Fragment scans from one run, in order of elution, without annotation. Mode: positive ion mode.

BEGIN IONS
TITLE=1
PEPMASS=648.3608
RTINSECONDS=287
133.086 60
144.075 66
166.090 127
177.113 96
210.113 59
645.354 66
645.865 61
648.359 999
END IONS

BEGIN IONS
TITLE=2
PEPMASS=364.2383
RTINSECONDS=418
142.160 527
143.160 71
195.092 710
196.095 160
336.231 52
364.238 999
END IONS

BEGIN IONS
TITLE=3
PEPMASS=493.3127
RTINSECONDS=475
365.146 76
381.199 65
383.157 69
401.173 67
419.175 140
420.185 44
437.188 83
493.313 999
END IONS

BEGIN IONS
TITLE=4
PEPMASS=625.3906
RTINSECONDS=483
133.091 33
625.391 999
END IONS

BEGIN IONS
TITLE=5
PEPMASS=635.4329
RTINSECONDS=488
635.434 999
END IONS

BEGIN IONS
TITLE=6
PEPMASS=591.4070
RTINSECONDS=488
144.079 50
166.091 27
247.202 63
407.204 29
451.225 38
591.407 999
END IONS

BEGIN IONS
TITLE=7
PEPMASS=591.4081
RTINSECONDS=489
121.066 27
133.088 31
247.206 28
591.408 999
END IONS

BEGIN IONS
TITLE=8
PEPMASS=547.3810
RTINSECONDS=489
133.086 45
177.114 46
247.201 35
291.232 37
407.202 28
451.222 27
547.382 999
END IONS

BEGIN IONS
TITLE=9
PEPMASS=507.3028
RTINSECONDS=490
121.065 114
133.088 88
166.089 55
177.111 55
218.056 57
247.206 110
291.229 89
297.009 52
331.167 49
383.123 49
399.123 46
451.232 76
479.245 61
495.263 56
504.289 58
504.360 195
504.789 101
505.316 52
505.362 250
507.302 999
END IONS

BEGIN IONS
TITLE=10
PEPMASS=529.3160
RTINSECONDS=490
133.085 55
144.079 33
247.205 75
291.235 35
407.209 35
419.223 40
451.231 44
452.240 35
466.241 43
529.317 999
END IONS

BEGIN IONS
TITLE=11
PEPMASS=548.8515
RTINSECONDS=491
121.064 563
133.088 714
247.208 740
291.235 999
407.198 433
451.229 459
495.262 651
508.273 533
END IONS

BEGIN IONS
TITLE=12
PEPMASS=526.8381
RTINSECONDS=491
166.090 450
177.114 593
243.120 571
247.204 915
248.207 714
291.228 513
363.181 538
407.205 487
451.233 999
495.253 436
END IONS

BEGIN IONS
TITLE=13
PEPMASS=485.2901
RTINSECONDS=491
133.088 50
135.081 50
291.231 54
383.154 91
401.168 87
451.226 73
482.790 68
485.288 999
END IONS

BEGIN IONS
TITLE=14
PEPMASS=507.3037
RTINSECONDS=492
121.063 49
133.083 75
144.076 52
177.115 86
218.063 41
243.117 38
247.203 80
274.145 40
291.233 48
325.041 43
331.170 44
363.174 40
407.205 55
419.224 62
435.214 36
451.229 86
479.244 32
495.262 81
504.290 35
504.361 133
504.805 44
505.315 70
505.363 43
507.303 999
END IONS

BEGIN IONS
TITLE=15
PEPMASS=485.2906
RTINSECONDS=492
121.064 41
133.086 45
177.109 46
247.203 86
287.141 59
331.168 56
365.146 50
375.203 50
401.168 94
407.198 101
481.261 47
482.283 61
482.789 49
485.290 999
END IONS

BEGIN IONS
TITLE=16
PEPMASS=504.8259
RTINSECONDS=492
91.053 307
121.068 325
133.089 618
177.111 657
199.094 443
225.133 414
247.207 467
248.206 476
291.231 896
293.230 352
399.131 387
407.207 999
419.150 307
451.225 863
495.257 854
496.264 346
END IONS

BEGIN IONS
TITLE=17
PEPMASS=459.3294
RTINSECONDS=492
354.329 36
459.329 999
END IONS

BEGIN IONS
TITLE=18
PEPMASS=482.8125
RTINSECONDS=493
121.063 547
133.086 573
144.079 320
147.084 297
149.094 511
177.109 457
243.117 490
247.206 999
287.147 400
407.202 911
419.221 356
442.219 297
451.233 367
481.258 297
END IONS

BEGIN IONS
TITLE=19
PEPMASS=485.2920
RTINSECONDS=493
121.066 68
135.079 48
199.097 35
247.210 35
257.128 33
271.157 33
287.149 33
331.176 50
365.143 38
375.196 31
401.160 67
407.204 60
419.179 34
419.230 36
422.215 49
435.224 32
451.230 72
463.247 31
481.258 47
482.288 61
482.779 52
483.283 40
485.291 999
END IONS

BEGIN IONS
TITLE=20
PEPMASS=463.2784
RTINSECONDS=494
271.147 70
451.228 101
460.273 117
460.341 74
460.773 98
461.282 80
463.277 999
END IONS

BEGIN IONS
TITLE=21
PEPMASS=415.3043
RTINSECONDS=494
415.303 999
END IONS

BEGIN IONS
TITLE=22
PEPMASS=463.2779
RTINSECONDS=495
121.063 111
407.206 105
460.267 214
460.767 225
461.291 86
463.276 999
END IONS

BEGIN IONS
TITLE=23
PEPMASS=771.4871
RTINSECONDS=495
685.374 16
771.487 999
END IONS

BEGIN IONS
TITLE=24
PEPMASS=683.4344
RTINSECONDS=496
683.434 999
END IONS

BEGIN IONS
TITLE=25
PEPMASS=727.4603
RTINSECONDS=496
641.360 10
727.460 999
END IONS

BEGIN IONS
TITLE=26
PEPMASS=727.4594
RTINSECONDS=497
727.460 999
END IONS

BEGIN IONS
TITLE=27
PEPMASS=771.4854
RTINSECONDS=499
292.229 15
771.485 999
END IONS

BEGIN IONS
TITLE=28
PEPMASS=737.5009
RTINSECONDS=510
737.500 999
END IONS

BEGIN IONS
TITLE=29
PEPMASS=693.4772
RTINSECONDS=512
690.527 6
693.476 999
END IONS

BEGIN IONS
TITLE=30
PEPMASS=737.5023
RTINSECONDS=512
737.502 999
END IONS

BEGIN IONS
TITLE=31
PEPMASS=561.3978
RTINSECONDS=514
561.396 999
END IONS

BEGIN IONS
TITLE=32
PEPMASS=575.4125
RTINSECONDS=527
575.412 999
END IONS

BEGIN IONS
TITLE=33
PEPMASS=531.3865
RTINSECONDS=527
531.386 999
END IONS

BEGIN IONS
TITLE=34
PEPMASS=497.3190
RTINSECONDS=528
133.087 67
177.110 162
289.162 54
333.181 78
413.286 60
481.266 61
494.803 50
497.317 999
END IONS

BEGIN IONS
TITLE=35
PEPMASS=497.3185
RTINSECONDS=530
133.089 90
144.075 95
166.090 65
221.139 49
289.164 53
375.200 61
494.311 56
497.317 999
END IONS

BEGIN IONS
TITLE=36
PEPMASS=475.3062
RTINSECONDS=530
133.082 97
177.110 70
289.163 77
333.187 72
377.205 145
472.295 75
473.343 557
473.422 100
473.799 106
475.305 999
END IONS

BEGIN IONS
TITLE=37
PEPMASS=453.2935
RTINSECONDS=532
144.078 70
177.113 64
322.312 68
451.285 86
453.291 999
END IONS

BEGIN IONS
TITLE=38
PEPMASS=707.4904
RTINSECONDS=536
707.490 999
END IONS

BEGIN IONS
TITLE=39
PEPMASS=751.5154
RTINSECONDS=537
751.517 999
END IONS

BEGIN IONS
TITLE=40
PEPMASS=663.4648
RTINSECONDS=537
663.466 999
END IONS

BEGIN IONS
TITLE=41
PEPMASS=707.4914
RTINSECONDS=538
707.490 999
END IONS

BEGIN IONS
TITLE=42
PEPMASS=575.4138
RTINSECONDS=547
397.339 10
575.414 999
END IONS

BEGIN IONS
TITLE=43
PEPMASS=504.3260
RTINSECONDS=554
133.084 97
144.079 63
166.090 53
177.111 92
188.102 47
333.188 46
375.192 42
419.231 41
501.373 87
502.377 120
504.327 999
END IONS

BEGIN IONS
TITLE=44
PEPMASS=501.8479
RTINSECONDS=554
124.082 504
133.086 999
144.077 523
166.090 412
177.111 593
188.102 366
221.137 461
287.145 357
289.159 449
481.260 415
499.361 710
END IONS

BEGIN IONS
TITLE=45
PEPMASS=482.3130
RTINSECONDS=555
133.087 131
144.080 62
177.114 59
221.137 55
283.170 50
289.156 48
333.190 47
421.247 53
480.374 46
482.314 999
END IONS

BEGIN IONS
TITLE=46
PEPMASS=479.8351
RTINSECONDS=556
133.085 531
144.077 849
166.089 320
177.109 999
221.137 255
283.165 344
333.188 567
377.209 735
399.272 262
413.289 308
437.234 293
END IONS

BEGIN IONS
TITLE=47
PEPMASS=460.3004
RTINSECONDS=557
133.086 62
144.077 48
166.086 42
177.110 102
310.309 76
324.324 999
325.327 280
457.349 62
460.297 559
END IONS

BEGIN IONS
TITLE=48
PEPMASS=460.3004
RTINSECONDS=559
177.114 128
310.310 151
324.326 999
325.330 447
326.330 73
437.224 64
458.301 87
460.300 623
END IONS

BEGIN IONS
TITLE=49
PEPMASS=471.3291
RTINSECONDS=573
251.043 68
363.176 58
471.329 999
END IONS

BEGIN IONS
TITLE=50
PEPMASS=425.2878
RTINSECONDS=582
369.298 46
425.287 999
END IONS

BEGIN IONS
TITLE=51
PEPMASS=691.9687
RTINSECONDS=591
133.087 749
144.076 587
166.090 763
177.113 999
221.136 634
254.139 555
333.194 541
375.191 596
377.212 578
END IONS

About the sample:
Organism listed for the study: Homo sapiens
Instrument: maXis
Sample: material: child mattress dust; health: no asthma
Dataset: Mattress Dust
